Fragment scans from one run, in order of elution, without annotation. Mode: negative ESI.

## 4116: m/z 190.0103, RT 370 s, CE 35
(79.9571,322), (81.9529,3310),
(81.9613,434), (82.9606,829),
(107.0499,9999), (108.0531,627),
(109.0533,131), (109.0567,305)

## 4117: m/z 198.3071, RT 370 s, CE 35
(57.0344,193), (72.9929,138),
(74.0245,239), (99.0083,131),
(137.0966,369), (155.1072,372),
(160.8416,3710), (162.8385,9999),
(163.8388,173), (181.0858,141)

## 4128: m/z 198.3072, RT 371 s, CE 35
(74.0244,247), (99.0084,134),
(111.0446,186), (125.0969,238),
(137.0968,318), (155.1074,777),
(160.8416,3630), (162.8386,9999),
(163.8390,231), (181.0867,216)

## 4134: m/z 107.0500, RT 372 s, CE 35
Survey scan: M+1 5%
(82.8919,251), (107.0499,9999)

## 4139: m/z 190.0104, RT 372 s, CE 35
(79.9570,355), (81.9529,3142),
(82.9607,731), (107.0499,9999),
(108.0533,810), (109.0531,129),
(109.0566,373)

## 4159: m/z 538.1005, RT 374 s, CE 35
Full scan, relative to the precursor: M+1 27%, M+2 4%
(79.9570,478), (80.9647,176),
(107.0498,1280), (187.0063,9999),
(188.0099,638)

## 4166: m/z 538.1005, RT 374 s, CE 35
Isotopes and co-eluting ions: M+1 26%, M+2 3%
(79.9570,492), (80.9649,146),
(107.0498,1189), (187.0063,9999),
(188.0098,596)

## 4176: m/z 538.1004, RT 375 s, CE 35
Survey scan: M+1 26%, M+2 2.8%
(79.9569,399), (80.9649,177),
(107.0498,1207), (187.0063,9999),
(188.0098,718)

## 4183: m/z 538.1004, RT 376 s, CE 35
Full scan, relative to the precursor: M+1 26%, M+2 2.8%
(79.9571,597), (80.9648,161),
(107.0499,1522), (108.0533,467),
(145.0612,118), (187.0063,9999),
(188.0097,4284), (189.0018,1800),
(189.0112,373)

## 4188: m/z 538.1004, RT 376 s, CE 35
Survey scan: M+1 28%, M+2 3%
(79.9570,447), (80.9649,162),
(107.0498,1188), (145.0611,102),
(187.0063,9999), (188.0099,614)

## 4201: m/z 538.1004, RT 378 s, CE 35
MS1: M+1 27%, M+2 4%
(79.9570,428), (80.9649,158),
(107.0499,1283), (145.0615,392),
(187.0063,9999), (188.0100,535)

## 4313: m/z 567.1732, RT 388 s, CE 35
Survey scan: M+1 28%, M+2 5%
(79.9570,329), (80.9649,139),
(85.0292,111), (107.0498,832),
(113.0241,330), (187.0063,9999),
(188.0099,701), (243.0330,117),
(393.0995,206)

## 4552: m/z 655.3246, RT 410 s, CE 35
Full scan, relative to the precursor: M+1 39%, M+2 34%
(96.9598,832), (113.0241,733),
(145.0613,248), (193.0343,227),
(209.0810,399), (269.1497,412),
(355.1570,1323), (356.1604,245),
(385.1672,9999), (386.1708,1709)

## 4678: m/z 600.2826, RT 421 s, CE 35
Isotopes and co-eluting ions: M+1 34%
(96.9597,6884), (113.0242,120),
(329.0687,89), (600.2828,9999)

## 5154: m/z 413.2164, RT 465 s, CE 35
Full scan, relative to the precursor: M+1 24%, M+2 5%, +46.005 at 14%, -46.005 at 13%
(59.0137,2239), (71.0136,3899),
(72.9929,1077), (75.0085,9999),
(85.0292,7577), (87.0084,2076),
(99.0085,1333), (112.0164,1346),
(113.0241,9003), (413.2195,7426)

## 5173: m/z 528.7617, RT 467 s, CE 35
(74.0245,614), (96.9598,848),
(448.3055,9999), (449.3088,2978)

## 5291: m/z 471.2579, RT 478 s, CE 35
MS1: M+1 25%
(59.0136,2912), (71.0136,3437),
(75.0085,6235), (85.0291,6161),
(113.0241,9999), (251.2012,1765),
(295.1927,1827), (295.2267,6210),
(409.2573,1653), (471.2529,8197)

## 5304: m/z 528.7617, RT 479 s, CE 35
(71.0136,138), (74.0245,669),
(85.0291,267), (96.9597,795),
(113.0241,445), (253.1434,151),
(353.2328,146), (448.3055,9999),
(449.3088,2810)

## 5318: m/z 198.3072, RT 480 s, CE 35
(74.0245,673), (137.0967,211),
(155.1074,394), (160.8415,3556),
(162.8385,9999), (163.8392,158)

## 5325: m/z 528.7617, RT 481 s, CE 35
(59.0135,100), (74.0244,541),
(85.0290,159), (96.9597,650),
(113.0240,460), (448.3053,9999),
(449.3087,2795)

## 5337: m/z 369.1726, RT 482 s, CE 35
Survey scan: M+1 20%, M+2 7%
(96.9598,835), (369.1729,9999)

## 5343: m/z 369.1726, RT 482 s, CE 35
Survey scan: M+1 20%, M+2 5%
(96.9597,848), (369.1729,9999)

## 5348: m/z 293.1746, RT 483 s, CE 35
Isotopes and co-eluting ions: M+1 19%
(71.0136,795), (96.9599,109),
(192.1151,228), (220.1461,4233),
(221.1539,9999), (222.1573,1432),
(236.1046,9262), (237.1080,1225),
(293.1770,405)

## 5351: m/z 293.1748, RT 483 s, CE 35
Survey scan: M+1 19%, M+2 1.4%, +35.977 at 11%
(71.0136,710), (113.0180,102),
(192.1146,233), (204.8205,101),
(220.1460,4375), (221.1539,9999),
(222.1571,1339), (236.1046,9545),
(237.1078,1262), (293.1776,426)

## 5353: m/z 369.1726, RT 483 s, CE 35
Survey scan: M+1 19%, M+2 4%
(96.9597,865), (369.1729,9999)

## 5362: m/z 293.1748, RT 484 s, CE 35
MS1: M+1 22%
(71.0136,793), (96.9598,279),
(192.1157,209), (220.1461,4394),
(221.1540,9999), (222.1573,1468),
(236.0824,200), (236.1046,9599),
(237.1081,1211), (293.1781,1169)

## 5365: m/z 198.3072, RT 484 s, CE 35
(74.0245,674), (137.0969,108),
(155.1074,275), (160.8415,3989),
(162.8385,9999), (163.8394,193)

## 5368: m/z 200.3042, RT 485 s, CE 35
(57.0344,194), (87.0449,491),
(113.0604,311), (137.0970,157),
(139.1127,494), (157.1225,165),
(158.1183,1132), (162.8385,9999),
(163.8392,164), (164.8356,8956)

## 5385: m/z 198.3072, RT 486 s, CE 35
(74.0245,676), (137.0971,129),
(155.1074,368), (160.8415,3524),
(162.8386,9999), (163.8390,157)

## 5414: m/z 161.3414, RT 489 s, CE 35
(57.0344,6415), (59.0136,6354),
(71.0137,3151), (99.0449,9999),
(101.0243,3626)

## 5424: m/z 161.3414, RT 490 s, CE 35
(57.0344,8019), (59.0136,6713),
(73.0292,3750), (85.0290,3329),
(99.0448,9999), (101.0242,4995),
(125.8728,3467)

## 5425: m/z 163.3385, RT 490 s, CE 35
(118.9924,4222), (119.0499,4761),
(120.0451,9999), (125.8728,4214)

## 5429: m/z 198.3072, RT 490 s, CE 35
(74.0245,771), (137.0967,184),
(155.1075,371), (160.8415,3466),
(162.8385,9999), (163.8392,238)

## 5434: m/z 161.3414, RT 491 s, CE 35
(57.0345,8560), (59.0137,8497),
(96.0990,3539), (99.0449,9999),
(101.0242,8166), (131.0346,4421)

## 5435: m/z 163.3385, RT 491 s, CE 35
(56.9603,4630), (101.0243,5462),
(119.0499,5503), (120.0450,9999)

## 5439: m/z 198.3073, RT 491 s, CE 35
(74.0245,623), (137.0966,140),
(155.1074,439), (160.8415,3719),
(162.8385,9999), (163.8389,185)

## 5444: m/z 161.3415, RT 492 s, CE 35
(57.0344,5643), (59.0137,9999),
(89.1239,2970), (99.0448,7876),
(101.0240,5930), (143.0331,2951)

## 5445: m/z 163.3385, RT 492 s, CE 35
(118.9916,8552), (119.0497,8270),
(120.0450,9999), (127.8697,6430)

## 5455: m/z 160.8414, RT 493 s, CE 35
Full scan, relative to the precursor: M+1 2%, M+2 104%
(57.0344,132), (59.0136,258),
(99.0449,319), (101.0244,88),
(157.9499,89), (160.8416,9999)

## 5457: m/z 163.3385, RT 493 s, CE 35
(118.9922,7667), (119.0499,8027),
(120.0452,9999)

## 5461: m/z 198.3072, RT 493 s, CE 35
(74.0245,585), (137.0968,132),
(155.1074,473), (160.8415,3449),
(162.8385,9999), (163.8391,170)

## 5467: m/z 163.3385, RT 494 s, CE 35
(118.9921,6508), (119.0499,9999),
(120.0452,8304)

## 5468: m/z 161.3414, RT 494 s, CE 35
(57.0344,5603), (59.0136,3696),
(85.0293,3236), (99.0449,9999),
(101.0238,3447)

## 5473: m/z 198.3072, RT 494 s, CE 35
(74.0245,496), (137.0968,118),
(155.1069,359), (160.8415,3728),
(161.8419,139), (162.8385,9999),
(163.8398,126)

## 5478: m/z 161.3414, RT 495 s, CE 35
(57.0344,4323), (59.0136,6845),
(99.0448,9999), (101.0240,4746)

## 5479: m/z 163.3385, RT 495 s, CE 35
(118.9924,5901), (120.0452,9999)

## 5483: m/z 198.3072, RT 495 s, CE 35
(74.0244,554), (137.0968,120),
(155.1072,498), (160.8415,3516),
(162.8386,9999), (163.8391,181)

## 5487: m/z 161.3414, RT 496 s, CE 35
(57.0344,6710), (59.0136,4628),
(99.0448,9999), (125.8732,2675),
(159.1777,3034)

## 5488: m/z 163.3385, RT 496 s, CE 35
(119.0503,8282), (120.0452,9999),
(127.8700,8600)

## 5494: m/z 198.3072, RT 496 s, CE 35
(74.0244,754), (137.0966,203),
(155.1076,444), (160.8415,3758),
(162.8385,9999), (163.8387,248)

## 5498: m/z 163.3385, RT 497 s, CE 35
(88.9496,6119), (119.0499,9999),
(120.0452,8031)

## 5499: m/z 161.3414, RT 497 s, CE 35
(57.0344,9606), (59.0135,4241),
(99.0448,9999), (101.0240,3283)

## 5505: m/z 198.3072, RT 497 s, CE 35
(74.0245,506), (137.0969,101),
(155.1075,429), (160.8416,4197),
(162.8386,9999), (163.8394,206)

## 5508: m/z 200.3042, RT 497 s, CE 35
(57.0344,202), (59.0138,170),
(87.0448,482), (113.0604,348),
(139.1124,330), (158.1180,962),
(162.8385,9999), (163.8393,230),
(164.8355,9540), (165.8356,166)

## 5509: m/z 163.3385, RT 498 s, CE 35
(114.8530,8532), (127.8698,9999),
(139.0083,8063)

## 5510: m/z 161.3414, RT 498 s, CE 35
(57.0344,3869), (59.0137,9999),
(70.9263,2705), (73.9077,3131),
(99.0448,9297), (129.8981,3040),
(132.1642,2713)

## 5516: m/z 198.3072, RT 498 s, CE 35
(74.0245,471), (137.0968,154),
(155.1073,384), (160.8415,3665),
(162.8385,9999), (163.8390,214)

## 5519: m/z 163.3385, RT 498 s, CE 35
(118.9925,7260), (120.0452,9999)

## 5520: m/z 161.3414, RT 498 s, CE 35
(57.0344,8802), (59.0137,9999),
(99.0447,6975), (101.0240,4775),
(159.1311,4305), (159.1821,4267)

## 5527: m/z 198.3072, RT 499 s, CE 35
(74.0245,428), (137.0968,121),
(155.1072,279), (160.8416,3189),
(161.8426,124), (162.8385,9999),
(163.8388,141)

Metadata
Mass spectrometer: Thermo Orbitrap Exploris 480
Run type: pooled QC
Sample: material: Urine; chromatography: Reversed phase; ACQUITY UPLC HSS C18 (100 x 2.1mm,1.8um); sample source: Solvent Mixture
Project: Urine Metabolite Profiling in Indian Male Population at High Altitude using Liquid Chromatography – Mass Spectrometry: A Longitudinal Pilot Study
